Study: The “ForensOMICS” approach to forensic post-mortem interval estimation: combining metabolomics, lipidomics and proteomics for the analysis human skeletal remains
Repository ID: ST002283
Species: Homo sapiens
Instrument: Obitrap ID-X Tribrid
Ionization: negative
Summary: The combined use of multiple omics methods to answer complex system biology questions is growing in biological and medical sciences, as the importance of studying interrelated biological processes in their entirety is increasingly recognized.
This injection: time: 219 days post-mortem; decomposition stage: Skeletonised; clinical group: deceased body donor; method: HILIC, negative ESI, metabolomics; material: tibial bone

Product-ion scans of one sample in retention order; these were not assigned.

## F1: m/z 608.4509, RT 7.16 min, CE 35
562.2307:1.000, 430.1349:0.770, 562.5192:0.664, 181.1529:0.656, 545.4885:0.636, 377.2101:0.636, 304.7100:0.631, 85.9688:0.619, 394.0518:0.607, 180.1105:0.601, 383.7990:0.564, 79.0398:0.563, 429.8073:0.553, 486.5398:0.546

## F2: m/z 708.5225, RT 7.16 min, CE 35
630.5540:1.000, 422.0530:0.993, 609.2562:0.956, 529.8353:0.951, 476.4923:0.946, 229.0473:0.928, 152.9426:0.889, 449.7350:0.801

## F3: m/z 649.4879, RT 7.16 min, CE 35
173.4070:1.000, 231.0112:0.104, 407.5372:0.098, 155.7285:0.092, 230.5250:0.087, 101.7418:0.082, 226.4335:0.081, 102.9565:0.079, 134.4355:0.077, 86.8052:0.076, 78.5917:0.072, 96.9033:0.072

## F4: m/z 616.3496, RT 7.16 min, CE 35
481.2973:1.000, 571.3467:0.781, 480.2951:0.219, 463.2887:0.115, 376.2385:0.095, 375.2369:0.073, 555.3160:0.062, 178.0591:0.058, 393.3910:0.057, 208.7755:0.046

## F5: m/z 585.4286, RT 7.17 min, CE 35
585.4286:1.000, 139.0060:0.038, 183.9574:0.016, 289.2660:0.015, 448.8460:0.014, 128.1262:0.012

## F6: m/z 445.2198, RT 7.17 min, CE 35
112.9849:1.000, 68.9952:0.299, 104.9530:0.083, 407.9974:0.052, 290.8874:0.052, 303.2844:0.050

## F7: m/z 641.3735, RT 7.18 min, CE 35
464.2734:1.000, 596.3701:0.931, 506.3209:0.892, 463.2717:0.360, 505.3193:0.199, 124.0717:0.115, 349.2278:0.110, 255.8811:0.102, 580.3401:0.097, 109.1115:0.096, 505.1176:0.096, 135.1411:0.092, 349.2528:0.092, 320.0100:0.091, 623.6001:0.086, 163.7971:0.082

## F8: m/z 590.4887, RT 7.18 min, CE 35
590.4896:1.000, 176.0930:0.499, 364.1809:0.435, 573.2891:0.429, 476.0677:0.428, 243.8703:0.419, 82.9363:0.402, 411.3269:0.396, 159.1087:0.395

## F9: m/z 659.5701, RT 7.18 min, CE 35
481.2972:1.000, 613.3937:0.862, 480.2949:0.377, 112.9848:0.294, 376.2388:0.174, 463.2873:0.156, 375.2365:0.082, 613.5632:0.042, 462.2833:0.041, 613.3064:0.027, 453.7496:0.027, 174.0910:0.025, 114.9402:0.024, 452.8147:0.024

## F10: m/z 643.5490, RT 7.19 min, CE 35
597.3683:1.000, 507.3185:0.630, 465.2725:0.621, 96.9594:0.387, 464.2739:0.297, 505.3191:0.206, 174.8609:0.173, 99.9313:0.164

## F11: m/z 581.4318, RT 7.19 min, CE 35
581.4318:1.000, 151.8886:0.032, 195.1297:0.031, 101.9971:0.030, 552.8333:0.029, 240.9263:0.027

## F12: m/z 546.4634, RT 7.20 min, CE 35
500.3067:1.000, 482.2960:0.692, 132.0384:0.362, 163.1853:0.358, 324.8023:0.358, 142.1662:0.319, 186.1940:0.315

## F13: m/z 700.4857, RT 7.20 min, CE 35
654.4410:1.000, 522.3470:0.815, 480.2968:0.429, 590.0150:0.365, 247.1262:0.339, 394.8548:0.339, 283.8806:0.326, 293.8346:0.325, 392.4287:0.323, 323.7747:0.318, 113.0002:0.316

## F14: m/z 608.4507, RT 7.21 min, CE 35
173.4090:1.000, 173.3999:0.228, 114.4889:0.119, 179.9009:0.118, 318.1140:0.115, 86.2726:0.115, 154.4038:0.109, 149.5084:0.103, 90.3445:0.100, 219.7697:0.097, 77.1673:0.095, 87.2870:0.091

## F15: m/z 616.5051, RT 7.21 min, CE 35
480.2948:1.000, 570.3444:0.674, 375.2373:0.207, 462.2841:0.088, 554.3136:0.083, 552.3343:0.045, 543.2414:0.031, 405.4591:0.027, 274.8199:0.026, 497.2031:0.024, 331.9360:0.023, 163.9084:0.023, 190.7916:0.022, 184.1360:0.021, 98.0379:0.021, 115.9091:0.020

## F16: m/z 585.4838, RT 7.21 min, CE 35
139.0061:1.000, 549.4087:0.368, 567.4202:0.361, 266.8940:0.263

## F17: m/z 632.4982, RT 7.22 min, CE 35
632.4985:1.000, 564.4666:0.685, 586.4910:0.521, 496.4800:0.454, 550.0625:0.189, 393.7919:0.176, 90.0262:0.166, 78.9503:0.165, 591.6505:0.150, 336.0329:0.141

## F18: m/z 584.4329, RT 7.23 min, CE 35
584.4327:1.000, 522.8985:0.204, 143.9017:0.183, 201.7926:0.179, 129.0892:0.176, 279.1343:0.173, 106.9997:0.170, 174.9549:0.170, 352.6945:0.166, 355.0682:0.163, 533.7722:0.163, 77.9325:0.156

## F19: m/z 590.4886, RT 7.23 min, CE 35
276.0469:1.000, 236.9850:0.875, 472.2550:0.830, 248.9620:0.775

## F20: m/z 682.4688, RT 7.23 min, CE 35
158.9744:1.000, 100.9329:0.830, 115.9198:0.421, 112.9847:0.176, 495.4750:0.157, 104.8675:0.094, 124.8495:0.092, 220.9281:0.089, 641.0457:0.089, 435.3778:0.086, 109.1064:0.073

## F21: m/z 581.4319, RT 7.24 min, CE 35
581.4319:1.000, 126.1100:0.036, 112.9850:0.035, 498.4875:0.034, 81.9227:0.033, 200.0475:0.032, 142.8952:0.032, 243.0462:0.031, 120.0049:0.028

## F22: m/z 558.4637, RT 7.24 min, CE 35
558.4639:1.000, 432.9517:0.700, 551.1091:0.670, 216.9617:0.669, 202.1030:0.635, 484.8489:0.625, 305.7599:0.604, 431.3471:0.575

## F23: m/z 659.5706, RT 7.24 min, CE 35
481.2973:1.000, 613.3935:0.774, 112.9848:0.388, 480.2952:0.350, 463.2865:0.122, 376.2391:0.097, 375.2372:0.083, 462.2834:0.071, 204.8168:0.035, 613.5635:0.034, 537.9956:0.033, 206.8374:0.032, 242.2968:0.030, 91.0178:0.028

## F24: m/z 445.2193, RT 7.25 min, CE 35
112.9848:1.000, 68.9951:0.272, 104.9533:0.090, 174.0301:0.056, 420.4249:0.053, 388.6996:0.052, 233.0074:0.050, 87.8877:0.048, 118.8823:0.048

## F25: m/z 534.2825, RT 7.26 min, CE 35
88.8803:1.000, 456.4425:0.999, 194.9764:0.998, 504.5581:0.979, 337.9964:0.955, 97.8947:0.899

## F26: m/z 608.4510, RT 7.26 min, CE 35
562.5193:1.000, 608.4566:0.863, 545.4937:0.601, 337.1635:0.596, 295.2265:0.590, 104.9681:0.534, 223.1324:0.523, 234.7362:0.507, 97.0001:0.500, 81.9989:0.467, 232.2946:0.462, 135.1402:0.433, 109.1437:0.427, 77.8968:0.421, 109.9162:0.401

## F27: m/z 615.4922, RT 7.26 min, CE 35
569.5319:1.000, 343.3029:0.670, 342.2996:0.637, 357.3180:0.307, 96.9595:0.210, 84.0450:0.162, 601.1827:0.132, 239.2362:0.122, 488.2499:0.110, 200.0523:0.103, 95.8614:0.103

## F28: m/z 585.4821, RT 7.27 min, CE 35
139.0061:1.000, 151.1853:0.340, 296.2838:0.335, 145.1473:0.315, 103.9561:0.308, 277.2511:0.279, 104.9791:0.274, 333.6810:0.273, 118.9136:0.265, 200.9436:0.265, 87.0497:0.241

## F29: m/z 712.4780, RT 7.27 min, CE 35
158.9757:1.000, 100.9336:0.657, 115.9209:0.505, 166.9351:0.160, 237.1910:0.136, 89.9003:0.117

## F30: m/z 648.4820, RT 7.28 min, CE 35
570.4501:1.000, 480.2945:0.453, 612.3895:0.305, 467.4230:0.276, 526.4633:0.186, 172.1835:0.179, 590.1741:0.173, 410.3082:0.149, 259.1948:0.136, 281.7842:0.131

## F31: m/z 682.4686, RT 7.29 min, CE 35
158.9744:1.000, 100.9328:0.867, 115.9198:0.698, 112.9848:0.351, 495.4763:0.151, 470.7370:0.095, 411.4574:0.091, 597.3595:0.087, 492.7428:0.084, 432.8121:0.083, 645.8358:0.082, 491.6554:0.082, 458.0251:0.077, 439.3284:0.077, 99.0553:0.077, 383.9681:0.075, 155.0748:0.074, 444.0343:0.073, 327.1499:0.073, 306.3124:0.072, 199.0739:0.068

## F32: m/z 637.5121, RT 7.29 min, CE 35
112.9849:1.000, 552.4971:0.350, 331.9398:0.246, 86.0773:0.222, 84.0086:0.209, 113.9071:0.206, 356.2532:0.186, 180.8946:0.186

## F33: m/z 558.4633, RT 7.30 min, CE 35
558.4650:1.000, 380.2072:0.876, 412.0546:0.854, 188.9723:0.792, 199.0121:0.717

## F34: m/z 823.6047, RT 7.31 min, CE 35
787.6283:1.000, 823.6039:0.628, 544.4813:0.334, 562.4922:0.279, 777.5355:0.220, 592.5034:0.156, 480.8511:0.133, 598.2303:0.104, 219.0254:0.101, 334.7034:0.093, 131.9489:0.082, 106.8724:0.071, 109.8907:0.056, 90.1261:0.052, 89.9813:0.049

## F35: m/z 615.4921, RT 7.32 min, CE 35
569.5325:1.000, 342.2995:0.852, 343.3029:0.834, 357.3188:0.427, 549.7242:0.249, 310.2726:0.230, 356.3153:0.223, 535.6697:0.221, 240.3026:0.178, 148.0294:0.175, 81.1168:0.162

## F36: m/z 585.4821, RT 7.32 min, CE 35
173.4020:1.000, 173.4112:0.586, 139.0063:0.403, 78.7773:0.178, 519.0609:0.153, 88.8160:0.147, 87.7013:0.128

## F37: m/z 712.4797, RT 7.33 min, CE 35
158.9758:1.000, 100.9336:0.699, 115.9209:0.412, 447.2231:0.133, 318.0979:0.130, 132.1650:0.117, 281.8709:0.113, 156.1461:0.105, 96.8715:0.101

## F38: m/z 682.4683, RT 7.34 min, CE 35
158.9743:1.000, 100.9328:0.962, 115.9199:0.836, 112.9848:0.742, 222.8336:0.365, 340.0252:0.353, 191.0787:0.348, 193.7947:0.343, 186.0603:0.338, 248.2479:0.329, 211.8623:0.325, 123.0560:0.320, 97.9700:0.318, 123.0968:0.315, 394.7983:0.308, 142.9197:0.300, 257.7153:0.295

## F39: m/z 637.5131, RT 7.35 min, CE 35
112.9849:1.000, 552.4978:0.720, 297.0760:0.379, 564.9901:0.375, 156.0485:0.366, 347.7862:0.360, 504.9779:0.348

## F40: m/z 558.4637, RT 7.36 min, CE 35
558.4581:1.000, 129.9494:0.912, 313.2939:0.896, 207.0296:0.854, 416.9424:0.837, 137.0065:0.829

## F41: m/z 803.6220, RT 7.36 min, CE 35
757.6108:1.000, 729.1727:0.349, 803.6138:0.291, 316.9972:0.281, 627.5585:0.263, 340.7008:0.248, 345.1014:0.241, 100.9333:0.217, 115.0169:0.169, 108.8780:0.163, 90.0639:0.133

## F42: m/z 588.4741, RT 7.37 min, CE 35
144.9911:1.000, 527.7865:0.903, 185.0721:0.863, 303.1644:0.842, 448.2291:0.821, 413.8781:0.819, 529.5344:0.816, 402.0797:0.799, 128.9227:0.771

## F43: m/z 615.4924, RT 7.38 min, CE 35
569.5331:1.000, 343.3026:0.550, 342.2993:0.492, 481.3138:0.408, 427.7417:0.401, 211.0624:0.380, 560.0786:0.344, 253.1308:0.309

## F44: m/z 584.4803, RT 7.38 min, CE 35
139.0061:1.000, 96.9594:0.363, 193.7713:0.333, 195.1664:0.333, 167.1674:0.306

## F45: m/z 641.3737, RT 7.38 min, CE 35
597.3683:1.000, 465.2719:0.891, 507.3188:0.836, 505.3179:0.567, 547.3486:0.368, 511.1595:0.289, 437.4176:0.278, 137.8435:0.273, 94.9080:0.255, 100.8559:0.231

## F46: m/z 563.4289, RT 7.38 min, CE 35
563.4292:1.000, 255.2316:0.558, 495.4758:0.429, 100.9328:0.323, 405.9776:0.226, 109.0617:0.223, 245.8411:0.220, 133.9055:0.204, 80.9402:0.192, 118.0839:0.182

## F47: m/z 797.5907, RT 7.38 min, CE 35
754.5803:1.000, 574.5181:0.135, 112.9849:0.091, 592.5295:0.083, 780.6582:0.058, 270.0714:0.058, 319.0461:0.054, 667.9491:0.051, 228.8746:0.051, 360.2932:0.050, 278.7560:0.048, 754.5042:0.040, 98.1099:0.030, 110.0518:0.030, 91.9881:0.026

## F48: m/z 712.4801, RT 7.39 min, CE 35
158.9758:1.000, 100.9335:0.864, 342.0987:0.752, 259.7565:0.715, 219.2504:0.690, 316.9549:0.681, 544.7353:0.675, 517.2803:0.572, 295.2404:0.559

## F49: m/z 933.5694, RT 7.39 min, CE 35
888.6365:1.000, 682.9405:0.568, 646.7627:0.403, 198.1426:0.355, 219.7487:0.355, 326.0381:0.339, 151.8391:0.339, 143.9579:0.328, 101.1030:0.220, 99.0958:0.205

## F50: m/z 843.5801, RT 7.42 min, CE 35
112.9848:1.000, 715.5701:0.751, 586.4652:0.504, 544.4555:0.447, 164.1816:0.357, 114.9345:0.328, 116.9808:0.287, 128.1020:0.257, 89.0852:0.235

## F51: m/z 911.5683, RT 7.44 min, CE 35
112.9850:1.000, 437.7353:0.816, 755.1514:0.783, 462.8790:0.747, 242.8562:0.743, 676.1993:0.710, 143.0112:0.699, 270.8725:0.698, 347.1481:0.686, 263.7058:0.672, 164.1655:0.663, 284.1946:0.640, 193.7892:0.628, 152.9141:0.549, 108.9270:0.459, 96.9724:0.357

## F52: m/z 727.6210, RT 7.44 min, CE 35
446.3777:1.000, 727.6243:0.463, 112.9854:0.119, 239.0387:0.078, 586.0334:0.078, 648.3234:0.074, 488.2129:0.072, 290.3129:0.068, 104.8779:0.060

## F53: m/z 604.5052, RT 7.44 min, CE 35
604.5062:1.000, 126.8378:0.145, 277.2236:0.140, 226.0720:0.133, 196.1791:0.128, 186.9837:0.124, 92.9804:0.120, 224.9834:0.119

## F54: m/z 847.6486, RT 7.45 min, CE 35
801.6440:1.000, 544.4821:0.544, 562.4930:0.429, 592.5018:0.170, 186.1236:0.072, 392.3878:0.068, 168.1130:0.062, 718.4294:0.050, 463.5389:0.049, 491.9890:0.049, 630.5565:0.049, 188.1341:0.047, 192.8015:0.044, 128.0741:0.033, 124.0901:0.033, 90.0102:0.027, 102.9153:0.026, 104.1129:0.026, 94.1305:0.024, 89.0741:0.022

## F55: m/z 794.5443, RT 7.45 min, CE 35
255.2315:1.000, 744.5512:0.949, 281.2476:0.483, 447.6984:0.442, 244.9568:0.437, 779.3906:0.426, 631.4687:0.406, 493.6699:0.393, 176.0997:0.369, 211.7982:0.357, 133.0994:0.294, 101.9290:0.225

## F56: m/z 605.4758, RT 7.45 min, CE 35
158.9746:1.000, 100.9330:0.923, 115.9199:0.846, 198.2216:0.246, 147.1890:0.185

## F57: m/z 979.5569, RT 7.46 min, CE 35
465.1927:1.000, 756.6204:0.957, 726.0250:0.852, 342.9016:0.808, 439.2952:0.786, 112.9848:0.775, 201.8410:0.741, 231.1198:0.735, 168.0552:0.708, 627.7371:0.700, 295.0604:0.687, 170.0700:0.645, 195.9844:0.583, 179.9274:0.574, 102.0127:0.546, 104.8568:0.403

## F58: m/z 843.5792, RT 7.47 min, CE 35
112.9848:1.000, 529.3445:0.525, 715.5709:0.517, 314.6928:0.350, 797.5676:0.335, 448.8994:0.291, 534.5027:0.278, 350.7813:0.262, 246.2381:0.261, 239.8216:0.257, 529.4160:0.251, 309.2665:0.241, 176.0824:0.217, 92.0069:0.131

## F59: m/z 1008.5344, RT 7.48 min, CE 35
716.8287:1.000, 690.4897:0.930, 370.4549:0.876, 286.1493:0.821, 166.9793:0.812, 158.0246:0.763, 156.9467:0.650, 147.1802:0.648, 127.9083:0.610, 112.9845:0.575

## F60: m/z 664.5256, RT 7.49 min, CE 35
664.5260:1.000, 152.0108:0.123, 591.4769:0.021, 97.9665:0.017, 111.8843:0.015, 104.9288:0.014, 133.9588:0.014, 137.8752:0.013, 121.1468:0.013

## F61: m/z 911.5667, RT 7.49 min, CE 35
112.9848:1.000, 502.8505:0.638, 722.9266:0.635, 558.8068:0.567, 190.9132:0.501, 211.9514:0.497, 138.8642:0.456, 172.1124:0.451, 105.8851:0.342, 113.8870:0.317, 104.8726:0.305

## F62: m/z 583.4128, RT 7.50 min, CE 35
583.4131:1.000, 174.9549:0.112, 242.9421:0.034, 565.4027:0.029, 537.2068:0.025, 315.0619:0.021, 537.5046:0.016, 378.9159:0.015, 405.1109:0.013, 79.9474:0.012, 447.1566:0.012, 145.0335:0.011, 310.9287:0.011, 101.8860:0.011, 87.0682:0.011

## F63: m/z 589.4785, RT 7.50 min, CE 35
255.2316:1.000, 521.4921:0.955, 589.4787:0.806, 112.9849:0.404, 281.2468:0.265, 248.9591:0.160, 253.2162:0.153, 380.8135:0.116, 504.8686:0.116, 143.8832:0.094, 175.2224:0.092
